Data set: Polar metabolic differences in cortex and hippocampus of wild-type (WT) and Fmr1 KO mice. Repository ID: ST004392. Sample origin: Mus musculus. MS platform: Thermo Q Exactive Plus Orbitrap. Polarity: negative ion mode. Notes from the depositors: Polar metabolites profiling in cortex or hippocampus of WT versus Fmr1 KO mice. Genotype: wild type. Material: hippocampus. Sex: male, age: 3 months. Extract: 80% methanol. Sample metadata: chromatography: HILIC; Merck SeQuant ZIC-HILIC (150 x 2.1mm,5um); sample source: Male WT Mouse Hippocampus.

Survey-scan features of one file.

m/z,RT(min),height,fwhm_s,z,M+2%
244.084,8.05,6.4e4,9,-,-
950.223,8.05,6.0e4,13,-,-
578.028,8.05,5.3e4,13,-,-
126.055,8.05,3.7e4,27,-,-
318.076,8.05,3.5e4,9,-,-
275.046,8.05,3.3e4,10,-,-
172.024,8.05,3.2e4,9,-,-
226.048,8.06,3.2e5,21,1,-
320.100,8.06,4.5e4,7,-,-
663.106,8.08,2.7e5,25,-,-
346.266,8.08,9.3e4,11,-,-
317.112,8.08,5.9e4,17,-,-
142.050,8.08,3.9e4,7,-,-
408.012,8.08,3.1e4,11,-,-
556.209,8.08,4.7e4,13,-,-
423.142,8.08,4.3e4,11,-,-
555.214,8.08,3.3e4,7,-,-
168.035,8.10,3.0e5,13,-,-
159.065,8.10,1.8e5,26,-,-
188.020,8.10,1.7e5,14,-,-
130.050,8.10,1.5e5,14,-,-
130.056,8.10,9.6e4,6,-,-
192.990,8.10,6.6e4,9,-,-
88.048,8.10,6.5e4,6,-,-
917.982,8.10,6.2e4,7,-,-
865.298,8.10,5.9e4,18,-,-
162.957,8.10,4.5e4,7,-,-
97.149,8.10,4.2e4,17,-,-
93.044,8.10,4.1e4,17,-,-
248.023,8.10,4.1e4,6,-,-
157.119,8.10,3.7e4,10,-,-
302.100,8.10,2.2e5,27,-,-
346.021,8.10,1.0e5,20,-,-
362.102,8.10,8.4e4,28,-,-
346.097,8.10,6.9e4,17,-,-
518.235,8.10,5.4e4,9,-,-
644.268,8.10,4.5e4,10,-,-
691.319,8.10,3.7e4,7,-,-
90.026,8.12,3.3e5,60,-,-
297.108,8.12,2.3e5,7,-,-
131.034,8.12,2.2e5,47,-,-
173.081,8.12,2.2e5,24,-,-
88.012,8.12,1.3e5,6,-,-
132.065,8.12,8.4e4,16,-,-
299.105,8.12,6.9e4,7,-,-
154.086,8.12,5.5e4,18,-,-
159.102,8.12,5.0e4,21,-,-
190.017,8.12,5.0e4,16,-,-
241.072,8.12,4.7e4,17,-,-
130.013,8.12,4.5e4,6,-,-
318.077,8.12,4.4e4,3,-,-
924.241,8.12,4.3e4,10,-,-
155.107,8.12,4.3e4,10,-,-
428.178,8.12,3.8e4,9,-,-
73.568,8.12,3.5e4,11,-,-
256.102,8.12,3.5e4,9,-,-
559.247,8.13,1.5e5,7,1,32
345.844,8.13,7.0e4,7,-,-
478.129,8.13,5.2e4,16,-,-
608.195,8.15,3.4e5,14,1,-
115.075,8.15,3.4e5,222,-,-
124.987,8.15,2.8e5,33,-,-
231.098,8.15,2.7e5,23,-,-
97.027,8.15,1.7e5,14,-,-
558.064,8.15,1.0e5,14,1,-
203.075,8.15,5.9e4,17,-,-
358.415,8.15,5.9e4,14,-,-
199.097,8.15,4.8e4,9,-,-
206.162,8.15,4.2e4,9,-,-
171.066,8.15,4.2e4,14,-,-
299.079,8.15,3.8e4,11,-,-
157.050,8.15,3.1e4,7,-,-
284.089,8.15,1.2e5,21,-,-
690.317,8.15,9.7e4,7,-,-
299.088,8.15,6.9e4,10,-,-
303.104,8.15,3.5e4,27,-,-
692.314,8.15,3.2e4,7,-,-
89.036,8.17,2.1e5,16,-,-
649.304,8.17,8.6e4,9,-,-
283.101,8.17,6.4e4,11,-,-
795.178,8.17,4.4e4,17,-,-
236.105,8.17,3.2e4,7,-,-
345.989,8.17,9.9e4,3,-,-
654.340,8.17,9.3e4,7,-,-
414.171,8.17,8.2e4,9,-,-
144.001,8.19,3.4e5,30,-,-
152.043,8.19,2.9e5,14,-,-
131.058,8.19,2.7e5,17,-,-
143.070,8.19,7.6e4,155,-,-
110.035,8.19,6.7e4,16,-,-
186.019,8.19,6.3e4,17,-,-
435.173,8.19,4.3e4,24,-,-
188.100,8.19,4.3e4,20,-,-
232.102,8.19,3.7e4,11,-,-
158.081,8.19,3.5e4,7,-,-
96.019,8.19,3.5e4,7,-,-
346.109,8.19,3.2e4,9,-,-
250.144,8.19,3.1e4,33,-,-
392.201,8.20,1.8e5,9,1,-
523.271,8.20,9.4e4,9,1,-
500.111,8.20,4.2e4,13,-,-
430.147,8.20,3.5e4,10,-,-
215.114,8.22,1.3e5,17,-,-
146.024,8.22,1.0e5,21,-,-
91.027,8.22,8.4e4,24,-,-
739.265,8.22,6.9e4,14,-,-
166.043,8.22,5.9e4,10,-,-
113.047,8.22,4.6e4,11,-,-
107.049,8.22,4.6e4,10,-,-
173.045,8.22,3.6e4,13,-,-
785.410,8.22,3.4e4,7,-,-
477.125,8.22,3.5e5,14,-,-
402.165,8.22,2.3e5,11,-,-
304.078,8.22,1.3e5,12,-,-
346.090,8.22,8.4e4,13,-,-
346.015,8.22,7.0e4,26,-,-
499.108,8.24,2.4e5,13,-,-
113.054,8.24,1.9e5,20,-,-
145.052,8.24,1.1e5,11,-,-
378.105,8.24,1.1e5,11,-,-
155.064,8.24,8.5e4,24,-,-
341.150,8.24,8.1e4,16,-,-
170.041,8.24,6.6e4,13,-,-
259.057,8.24,6.2e4,12,-,-
170.996,8.24,6.0e4,7,-,-
262.135,8.24,5.9e4,10,-,-
130.013,8.24,5.6e4,10,-,-
168.017,8.24,5.1e4,16,-,-
254.015,8.24,5.1e4,10,-,-
557.144,8.24,3.3e4,14,-,-
346.121,8.25,1.1e5,4,-,-
345.849,8.25,6.9e4,10,-,-
346.259,8.25,4.2e4,6,-,-
299.099,8.26,9.5e4,10,-,-
213.185,8.26,7.7e4,20,-,-
385.147,8.26,6.3e4,8,-,-
86.023,8.26,6.1e4,17,-,-
407.201,8.26,5.0e4,7,-,-
314.078,8.26,4.1e4,9,-,-
175.115,8.26,4.1e4,7,-,-
429.170,8.27,5.1e4,10,-,-
538.271,8.27,3.8e4,7,-,-
143.107,8.29,3.4e5,65,-,-
129.037,8.29,2.1e5,8,-,-
336.105,8.29,1.0e5,10,-,-
187.108,8.29,1.0e5,13,-,-
403.168,8.29,5.3e4,10,-,-
221.154,8.29,3.7e4,7,-,-
106.040,8.31,2.8e5,8,-,-
125.034,8.31,2.6e5,14,-,-
313.113,8.31,1.9e5,7,-,-
276.131,8.31,1.2e5,8,-,-
219.070,8.31,1.1e5,16,-,-
364.091,8.31,1.1e5,7,-,-
514.107,8.31,6.5e4,8,-,-
192.990,8.31,6.4e4,6,-,-
138.019,8.31,5.3e4,21,-,-
255.077,8.31,4.2e4,7,-,-
285.073,8.31,4.2e4,11,-,-
507.149,8.31,3.7e4,8,-,-
245.087,8.31,3.4e4,4,-,-
386.147,8.32,3.3e4,7,-,-
170.045,8.34,2.8e5,13,-,-
298.024,8.34,1.6e5,7,1,-
84.044,8.34,1.3e5,16,-,-
493.053,8.34,1.3e5,7,1,-
275.089,8.34,8.4e4,13,-,-
249.055,8.34,7.4e4,16,-,-
307.067,8.34,7.2e4,5,-,-
366.139,8.34,6.6e4,17,-,-
302.055,8.34,5.9e4,12,-,-
314.087,8.34,5.7e4,8,-,-
117.054,8.34,5.2e4,7,-,-
107.024,8.34,4.8e4,7,-,-
298.101,8.34,4.7e4,10,-,-
436.113,8.34,3.3e4,7,-,-
427.114,8.34,6.5e4,7,-,-
511.161,8.34,5.6e4,7,-,-
346.102,8.34,3.3e4,6,-,-
316.034,8.36,3.2e5,7,1,-
101.071,8.36,3.2e5,16,-,-
165.018,8.36,2.4e5,17,-,-
381.110,8.36,1.2e5,14,-,-
277.059,8.36,1.1e5,10,-,-
99.055,8.36,6.5e4,8,-,-
294.029,8.36,6.0e4,11,-,-
243.062,8.36,5.9e4,13,-,-
90.970,8.36,5.6e4,18,-,-
72.992,8.36,3.8e4,8,-,-
438.116,8.36,3.7e4,8,-,-
314.019,8.36,3.6e4,4,-,-
653.140,8.36,1.2e5,11,1,-
636.176,8.36,6.4e4,6,-,-
200.056,8.38,3.4e5,18,-,-
124.016,8.38,1.1e5,7,-,-
281.045,8.38,7.4e4,14,-,-
153.091,8.38,6.6e4,18,-,-
254.034,8.38,5.9e4,7,-,-
285.022,8.38,5.8e4,13,-,-
262.226,8.38,3.4e4,10,-,-
356.051,8.38,3.2e4,13,-,-
506.108,8.38,3.1e4,8,-,-
522.088,8.39,2.5e5,8,1,5
423.095,8.39,8.1e4,8,1,-
356.976,8.39,3.3e4,8,-,-
308.032,8.39,3.2e4,10,-,-
292.059,8.41,2.9e5,10,1,-
253.002,8.41,2.4e5,14,-,-
787.118,8.41,2.3e5,11,-,-
99.044,8.41,1.9e5,17,-,-
124.021,8.41,1.7e5,6,-,-
374.053,8.41,1.1e5,8,1,-
378.072,8.41,9.7e4,17,-,-
721.100,8.41,9.3e4,6,-,-
156.066,8.41,8.8e4,7,-,-
82.028,8.41,8.1e4,20,-,-
77.968,8.41,6.4e4,20,-,-
319.048,8.41,4.8e4,10,-,-
183.017,8.41,4.7e4,6,-,-
373.057,8.41,4.2e4,8,-,-
618.067,8.41,3.8e4,8,-,-
242.220,8.41,3.8e4,8,-,-
365.135,8.41,2.7e5,17,-,-
596.085,8.41,8.5e4,13,1,30
371.083,8.41,4.7e4,7,-,-
665.069,8.41,3.9e4,11,-,-
379.069,8.43,3.3e5,11,-,-
123.993,8.43,3.1e5,7,-,-
630.121,8.43,1.6e5,10,1,19
145.050,8.43,1.5e5,31,-,-
204.051,8.43,1.4e5,8,-,-
234.991,8.43,1.3e5,28,-,-
357.027,8.43,1.1e5,7,-,-
367.052,8.43,1.1e5,16,-,-
380.092,8.43,5.7e4,10,-,-
292.046,8.43,4.9e4,11,-,-
389.052,8.43,4.1e4,6,-,-
294.179,8.43,3.9e4,4,-,-
356.031,8.43,3.1e4,8,-,-
267.197,8.43,3.1e4,4,-,-
490.150,8.43,1.0e5,16,-,-
417.060,8.43,3.7e4,11,-,-
71.012,8.45,3.5e5,8,-,-
108.011,8.45,1.5e5,14,-,-
505.107,8.45,1.5e5,10,-,-
250.020,8.45,1.0e5,13,-,-
286.978,8.45,8.2e4,21,-,-
365.036,8.45,8.0e4,13,-,-
112.987,8.45,7.4e4,8,-,-
220.146,8.45,4.5e4,6,-,-
390.049,8.46,1.0e5,8,-,-
380.073,8.46,4.3e4,13,-,-
123.990,8.48,3.2e5,6,-,-
302.035,8.48,2.3e5,13,-,-
189.003,8.48,2.0e5,16,-,-
126.030,8.48,1.4e5,17,-,-
209.030,8.48,1.2e5,17,-,-
128.006,8.48,1.1e5,7,-,-
362.050,8.48,5.8e4,16,-,-
425.054,8.48,4.8e4,11,-,-
411.983,8.48,5.5e4,16,-,-
278.998,8.50,2.9e5,20,1,-
80.964,8.50,1.9e5,24,-,-
396.006,8.50,1.5e5,13,-,-
322.021,8.50,1.2e5,13,-,-
521.034,8.50,1.2e5,13,-,-
436.023,8.50,7.4e4,6,-,-
335.095,8.50,7.4e4,21,-,-
503.044,8.50,6.7e4,11,-,-
272.008,8.50,6.5e4,7,-,-
393.048,8.50,6.2e4,24,-,-
273.042,8.50,6.0e4,8,-,-
396.019,8.50,4.9e4,14,-,-
385.063,8.50,4.4e4,10,-,-
523.029,8.50,4.0e4,6,-,-
543.041,8.50,1.6e5,10,1,17
376.031,8.50,7.4e4,11,-,-
874.096,8.52,2.9e5,10,-,-
150.022,8.52,2.0e5,17,-,-
751.077,8.52,1.4e5,8,-,-
375.002,8.52,1.3e5,13,1,-
556.106,8.52,1.2e5,17,-,-
182.045,8.52,9.6e4,13,-,-
146.024,8.52,8.7e4,7,-,-
418.027,8.52,7.5e4,8,-,-
382.550,8.52,5.4e4,4,-,-
549.062,8.52,5.1e4,10,-,-
398.002,8.53,3.4e4,14,-,-
201.021,8.55,2.9e5,17,-,-
167.996,8.55,2.6e5,16,-,-
352.060,8.55,2.0e5,9,1,-
91.021,8.55,1.8e5,34,-,-
127.003,8.55,1.8e5,16,-,-
251.026,8.55,1.2e5,10,-,-
278.002,8.55,1.1e5,14,-,-
163.999,8.55,9.9e4,17,-,-
80.955,8.55,8.5e4,6,-,-
668.056,8.55,7.7e4,8,-,-
345.064,8.55,6.5e4,11,-,-
373.022,8.55,6.5e4,13,-,-
684.117,8.55,4.9e4,7,-,-
289.002,8.55,4.1e4,6,-,-
250.026,8.55,3.3e5,14,-,-
502.049,8.55,6.2e4,11,-,-
627.064,8.55,3.9e4,10,-,-
124.023,8.57,2.7e5,13,-,-
806.136,8.57,1.9e5,7,-,-
88.011,8.57,1.4e5,20,-,-
97.149,8.57,1.2e5,18,-,-
301.967,8.57,4.7e4,21,-,-
419.010,8.57,4.4e4,6,-,-
483.106,8.57,1.5e5,13,-,-
681.120,8.57,8.4e4,13,-,-
548.044,8.57,3.6e4,18,-,-
437.020,8.59,1.5e5,17,-,-
682.118,8.59,1.3e5,16,1,-
302.044,8.59,1.1e5,13,-,-
322.010,8.59,4.8e4,4,-,-
344.059,8.59,4.4e4,6,-,-
273.000,8.60,9.5e4,20,-,-
557.104,8.60,6.5e4,13,1,-
589.092,8.60,4.1e4,13,-,-
647.159,8.60,4.0e4,14,-,-
124.016,8.62,2.7e5,6,-,-
174.025,8.62,2.3e5,7,-,-
175.009,8.62,2.0e5,7,-,-
175.051,8.62,1.5e5,8,-,-
285.271,8.62,7.3e4,3,-,-
304.061,8.62,7.3e4,16,-,-
333.279,8.62,3.9e4,3,-,-
306.100,8.62,1.0e5,23,-,-
341.109,8.62,5.5e4,17,-,-
96.976,8.64,9.7e4,11,-,-
115.039,8.64,9.4e4,6,-,-
175.062,8.64,7.3e4,7,-,-
372.055,8.64,5.7e4,3,-,-
271.228,8.64,4.3e4,11,-,-
351.076,8.66,1.5e5,12,1,-
143.045,8.66,1.2e5,14,-,-
235.121,8.66,4.8e4,6,-,-
306.128,8.67,6.0e4,11,-,-
390.036,8.67,3.3e4,14,-,-
123.992,8.69,2.6e5,7,-,-
293.043,8.69,1.5e5,11,-,-
124.019,8.69,1.2e5,6,-,-
306.105,8.69,8.6e4,10,-,-
289.069,8.69,5.4e4,20,-,-
233.191,8.69,5.3e4,4,-,-
356.060,8.69,4.3e4,23,-,-
306.091,8.69,2.3e5,27,-,-
453.073,8.69,1.0e5,21,-,-
339.063,8.69,7.8e4,17,-,-
423.030,8.69,6.3e4,31,-,-
683.079,8.69,4.1e4,11,-,-
490.094,8.69,4.0e4,13,-,-
578.088,8.69,3.8e4,18,-,-
321.130,8.69,3.4e4,30,-,-
71.012,8.71,3.4e5,7,-,-
146.052,8.71,3.0e5,6,-,-
299.056,8.71,2.9e5,10,-,-
76.519,8.71,1.3e5,18,-,-
358.058,8.71,1.2e5,14,-,-
613.161,8.71,9.8e4,13,-,-
481.101,8.71,6.2e4,17,-,-
305.903,8.71,6.0e4,9,-,-
260.089,8.71,5.6e4,20,-,-
397.130,8.71,5.5e4,16,-,-
306.062,8.72,2.8e5,17,-,-
391.033,8.72,1.3e5,21,-,-
557.081,8.72,1.0e5,25,-,-
357.062,8.72,3.2e4,13,-,-
254.078,8.74,2.1e5,21,-,-
614.158,8.74,1.7e5,17,1,13
95.979,8.74,1.6e5,17,-,-
228.098,8.74,1.1e5,18,-,-
228.064,8.74,1.1e5,4,-,-
498.044,8.74,8.4e4,25,-,-
264.109,8.74,8.1e4,16,-,-
521.104,8.74,7.3e4,4,-,-
344.032,8.74,4.7e4,14,-,-
425.064,8.74,4.5e4,6,-,-
130.045,8.76,1.7e5,8,-,-
382.100,8.76,1.6e5,26,1,-
321.037,8.76,1.4e5,18,-,-
152.010,8.76,1.2e5,6,-,-
250.093,8.76,6.8e4,6,-,-
431.068,8.76,6.2e4,6,-,-
293.030,8.76,6.0e4,11,-,-
129.091,8.78,3.5e5,158,-,-
489.143,8.78,1.2e5,13,1,-
145.050,8.78,1.0e5,17,-,-
262.087,8.78,7.1e4,23,-,-
229.998,8.78,6.7e4,4,-,-
684.085,8.78,4.6e4,3,-,-
482.122,8.79,9.3e4,16,-,-
503.108,8.79,4.0e4,16,-,-
330.064,8.81,7.0e4,18,-,-
245.033,8.81,5.5e4,4,-,-
521.133,8.81,1.9e5,14,1,-
309.084,8.81,6.7e4,21,-,-
